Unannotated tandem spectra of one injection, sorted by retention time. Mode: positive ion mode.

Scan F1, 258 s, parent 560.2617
[
127.1127 [0.030]
140.0678 [0.029]
145.1019 [0.030]
182.0481 [0.029]
232.0543 [0.034]
271.0489 [0.035]
560.2617 [1.000]
]

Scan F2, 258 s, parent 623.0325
[
287.9470 [0.044]
289.9423 [0.059]
331.9549 [0.128]
351.9598 [0.086]
353.9564 [0.058]
393.9707 [0.234]
395.9658 [0.042]
413.9779 [0.158]
415.9732 [0.129]
455.9867 [0.210]
457.9812 [0.054]
475.9926 [0.259]
477.9886 [0.382]
478.9870 [0.045]
540.0055 [1.000]
541.0076 [0.108]
558.0156 [0.343]
623.0308 [0.976]
]

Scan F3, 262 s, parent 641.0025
[
119.0863 [0.162]
124.0831 [0.129]
385.0127 [0.132]
562.0161 [0.176]
587.2493 [0.167]
602.0201 [1.000]
603.0258 [0.112]
622.0151 [0.169]
]

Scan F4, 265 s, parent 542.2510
[
158.0644 [0.037]
180.8947 [0.036]
236.1659 [0.034]
248.9936 [0.039]
393.3124 [0.039]
480.4773 [0.063]
542.2554 [1.000]
]

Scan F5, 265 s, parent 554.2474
[
148.0000 [0.047]
157.0181 [0.053]
209.1344 [0.046]
222.9527 [0.051]
234.0609 [0.049]
252.1740 [0.051]
343.2681 [0.052]
455.3110 [0.201]
457.3305 [0.074]
473.3225 [1.000]
473.3986 [0.061]
474.3260 [0.289]
475.3398 [0.093]
476.3440 [0.047]
498.2631 [0.096]
499.2701 [0.047]
552.3402 [0.047]
554.2473 [0.078]
]

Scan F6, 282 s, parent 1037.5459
[
464.2831 [1.000]
465.2850 [0.593]
466.2830 [0.256]
467.2845 [0.072]
475.3337 [0.045]
482.2936 [0.258]
483.2953 [0.230]
484.2949 [0.066]
500.3030 [0.227]
501.3042 [0.179]
502.3087 [0.073]
504.2739 [0.060]
522.2850 [0.242]
523.2914 [0.129]
544.2694 [0.045]
965.5001 [0.058]
967.5054 [0.041]
1037.5492 [0.075]
]

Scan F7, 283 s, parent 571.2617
[
417.3332 [0.013]
439.3168 [0.015]
455.2848 [0.022]
457.3301 [0.057]
458.3283 [0.029]
473.2917 [0.028]
475.3402 [0.143]
476.3418 [0.036]
491.3073 [0.022]
491.3549 [0.008]
511.2465 [0.013]
517.2158 [0.013]
535.2422 [0.034]
536.2318 [0.008]
553.2540 [0.133]
554.2494 [0.040]
555.2569 [0.011]
571.2613 [1.000]
]

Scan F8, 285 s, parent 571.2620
[
137.0448 [0.011]
145.1048 [0.016]
305.1150 [0.011]
310.9034 [0.011]
419.2582 [0.017]
439.3294 [0.035]
457.3306 [0.111]
458.3307 [0.023]
473.3039 [0.017]
475.3390 [0.156]
476.3433 [0.030]
493.3168 [0.021]
515.3414 [0.017]
535.2389 [0.023]
536.2391 [0.021]
553.2458 [0.138]
554.2588 [0.038]
571.2610 [1.000]
]

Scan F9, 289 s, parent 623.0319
[
287.9470 [0.041]
289.9438 [0.059]
331.9543 [0.089]
351.9604 [0.083]
353.9561 [0.051]
393.9701 [0.225]
395.9659 [0.041]
413.9773 [0.144]
415.9720 [0.140]
455.9882 [0.201]
457.9834 [0.063]
475.9942 [0.230]
477.9893 [0.415]
540.0058 [0.981]
541.0092 [0.121]
558.0167 [0.343]
559.0211 [0.046]
623.0320 [1.000]
]

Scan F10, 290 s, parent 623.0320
[
289.9444 [0.058]
331.9540 [0.095]
333.9502 [0.046]
351.9602 [0.073]
353.9556 [0.043]
393.9712 [0.214]
395.9688 [0.040]
413.9776 [0.138]
415.9735 [0.142]
455.9878 [0.171]
457.9837 [0.064]
475.9935 [0.213]
477.9898 [0.377]
478.9874 [0.049]
540.0065 [0.975]
541.0092 [0.116]
558.0175 [0.338]
623.0317 [1.000]
]

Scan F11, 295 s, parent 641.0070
[
395.3303 [0.157]
450.2170 [0.143]
576.2960 [0.143]
602.0204 [1.000]
603.0359 [0.275]
]

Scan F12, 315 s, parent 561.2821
[
142.9395 [1.000]
148.0059 [0.260]
159.1197 [0.038]
189.1645 [0.067]
201.1564 [0.039]
211.1481 [0.043]
441.3357 [0.191]
442.3365 [0.060]
506.3213 [0.130]
528.3115 [0.453]
529.3253 [0.048]
561.2823 [0.429]
]

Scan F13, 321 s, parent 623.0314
[
289.9439 [0.067]
331.9547 [0.134]
351.9599 [0.078]
353.9561 [0.048]
393.9700 [0.237]
395.9655 [0.049]
413.9785 [0.159]
415.9748 [0.151]
455.9890 [0.178]
457.9826 [0.073]
475.9936 [0.227]
477.9893 [0.365]
478.9868 [0.043]
540.0068 [1.000]
541.0096 [0.118]
558.0167 [0.317]
559.0209 [0.041]
623.0319 [0.964]
]

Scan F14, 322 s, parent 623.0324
[
289.9434 [0.062]
291.9381 [0.045]
331.9532 [0.129]
351.9608 [0.077]
353.9562 [0.058]
373.9658 [0.043]
393.9709 [0.201]
395.9674 [0.044]
413.9763 [0.109]
415.9730 [0.125]
455.9879 [0.189]
457.9843 [0.045]
475.9936 [0.230]
477.9907 [0.401]
540.0057 [1.000]
541.0073 [0.125]
558.0172 [0.346]
623.0315 [0.980]
]

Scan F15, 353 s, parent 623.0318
[
289.9431 [0.072]
291.9408 [0.042]
331.9546 [0.113]
351.9616 [0.076]
353.9554 [0.048]
373.9644 [0.041]
393.9720 [0.202]
395.9659 [0.045]
413.9760 [0.135]
415.9733 [0.121]
455.9868 [0.211]
457.9843 [0.064]
475.9942 [0.207]
477.9896 [0.383]
540.0073 [0.984]
541.0102 [0.106]
558.0168 [0.310]
623.0325 [1.000]
]

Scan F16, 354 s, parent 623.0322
[
287.9468 [0.050]
289.9434 [0.070]
331.9521 [0.114]
351.9593 [0.090]
353.9542 [0.053]
393.9704 [0.208]
395.9654 [0.044]
413.9764 [0.136]
415.9747 [0.144]
455.9876 [0.186]
457.9841 [0.066]
475.9939 [0.223]
477.9896 [0.368]
478.9884 [0.047]
540.0062 [1.000]
541.0118 [0.122]
558.0178 [0.311]
623.0326 [0.927]
]

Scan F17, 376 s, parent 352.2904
[
98.0631 [0.026]
98.9896 [0.034]
124.9978 [0.035]
140.1487 [0.023]
184.0739 [1.000]
185.0753 [0.073]
225.1522 [0.022]
230.1440 [0.031]
249.0825 [0.025]
256.2598 [0.048]
264.2686 [0.749]
265.2727 [0.121]
266.2716 [0.038]
]

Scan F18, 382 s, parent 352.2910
[
98.9823 [0.016]
125.0006 [0.085]
184.0736 [1.000]
185.0766 [0.067]
186.0767 [0.024]
230.1391 [0.015]
254.0133 [0.017]
256.2653 [0.056]
264.2689 [0.519]
265.2687 [0.136]
350.3496 [0.014]
]

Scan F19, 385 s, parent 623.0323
[
269.9352 [0.045]
289.9436 [0.054]
331.9554 [0.107]
351.9616 [0.075]
353.9553 [0.055]
393.9709 [0.202]
395.9654 [0.047]
413.9781 [0.138]
415.9720 [0.140]
455.9885 [0.179]
457.9850 [0.063]
475.9938 [0.214]
477.9904 [0.358]
478.9866 [0.050]
540.0063 [1.000]
541.0076 [0.118]
558.0156 [0.307]
623.0330 [0.989]
]

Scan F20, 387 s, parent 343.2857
[
121.1031 [0.038]
124.9965 [0.079]
135.1168 [0.037]
184.0727 [1.000]
185.0761 [0.058]
186.0762 [0.064]
202.1316 [0.039]
207.0193 [0.040]
211.1453 [0.038]
256.2592 [0.038]
257.2657 [0.049]
264.2663 [0.606]
265.2712 [0.126]
319.0551 [0.037]
]

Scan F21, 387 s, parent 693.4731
[
184.0729 [0.092]
185.0765 [0.017]
325.2357 [0.011]
383.8128 [0.011]
505.3073 [0.016]
571.3951 [0.011]
622.0455 [0.018]
693.4769 [1.000]
]

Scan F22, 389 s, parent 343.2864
[
125.0018 [0.067]
167.0418 [0.020]
184.0751 [0.373]
255.2214 [0.022]
264.2708 [0.292]
265.2721 [0.054]
266.2858 [0.019]
267.8949 [0.022]
327.0717 [0.026]
341.2659 [1.000]
]

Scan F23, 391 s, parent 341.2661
[
109.0977 [0.009]
125.0000 [0.018]
173.0797 [0.008]
184.0720 [0.117]
198.9718 [0.007]
254.0988 [0.007]
264.2689 [0.103]
282.2858 [0.007]
341.2654 [1.000]
]

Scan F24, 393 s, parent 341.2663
[
115.9618 [0.048]
123.1167 [0.050]
124.9990 [0.124]
131.0854 [0.051]
156.9904 [0.051]
184.0742 [1.000]
203.0309 [0.050]
245.1548 [0.050]
264.2692 [0.478]
265.2712 [0.054]
341.2712 [0.172]
]

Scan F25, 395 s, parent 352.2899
[
98.9844 [0.011]
104.1100 [0.014]
125.0011 [0.036]
126.0067 [0.011]
143.0099 [0.013]
151.0728 [0.011]
184.0727 [1.000]
185.0752 [0.062]
256.2595 [0.031]
264.2693 [0.704]
265.2695 [0.166]
350.2014 [0.013]
]

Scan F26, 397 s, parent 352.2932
[
125.0002 [0.097]
138.1279 [0.011]
184.0734 [1.000]
185.0760 [0.063]
186.0737 [0.013]
256.2657 [0.027]
264.2676 [0.539]
265.2742 [0.105]
266.2772 [0.013]
]

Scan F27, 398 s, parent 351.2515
[
95.0896 [0.016]
96.0860 [0.015]
98.9860 [0.013]
125.0007 [0.102]
184.0730 [1.000]
185.0799 [0.051]
186.0753 [0.021]
256.2639 [0.026]
258.2716 [0.015]
264.2681 [0.575]
265.2716 [0.115]
294.9196 [0.014]
]

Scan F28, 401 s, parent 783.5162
[
146.9827 [0.097]
164.9947 [0.039]
184.0730 [1.000]
185.0780 [0.064]
245.1007 [0.026]
520.4872 [0.022]
542.4838 [0.101]
543.4985 [0.039]
599.4967 [0.030]
666.4810 [0.128]
667.4797 [0.027]
725.5617 [0.129]
726.5522 [0.049]
780.4817 [0.021]
]

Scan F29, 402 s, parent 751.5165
[
184.0748 [0.100]
190.8548 [0.016]
393.0610 [0.018]
542.4846 [0.025]
666.4830 [0.023]
751.5164 [1.000]
]

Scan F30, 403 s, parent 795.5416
[
184.0718 [0.247]
256.0072 [0.039]
264.2744 [0.057]
273.9777 [0.045]
291.9772 [0.069]
502.4979 [0.057]
542.4920 [0.122]
602.0118 [0.054]
655.9741 [0.042]
666.4819 [0.047]
716.3796 [0.086]
718.3666 [0.043]
775.4696 [0.070]
776.4938 [0.040]
793.4651 [0.083]
795.5430 [1.000]
]

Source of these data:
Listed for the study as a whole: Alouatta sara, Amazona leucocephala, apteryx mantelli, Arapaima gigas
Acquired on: maXis
Run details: material: gall bladder; order: perciformes; extract: methanol (100%); method: positive ESI, C18, maXis qTOF
Study: BileAcid - AnimalExtracts 88 positive
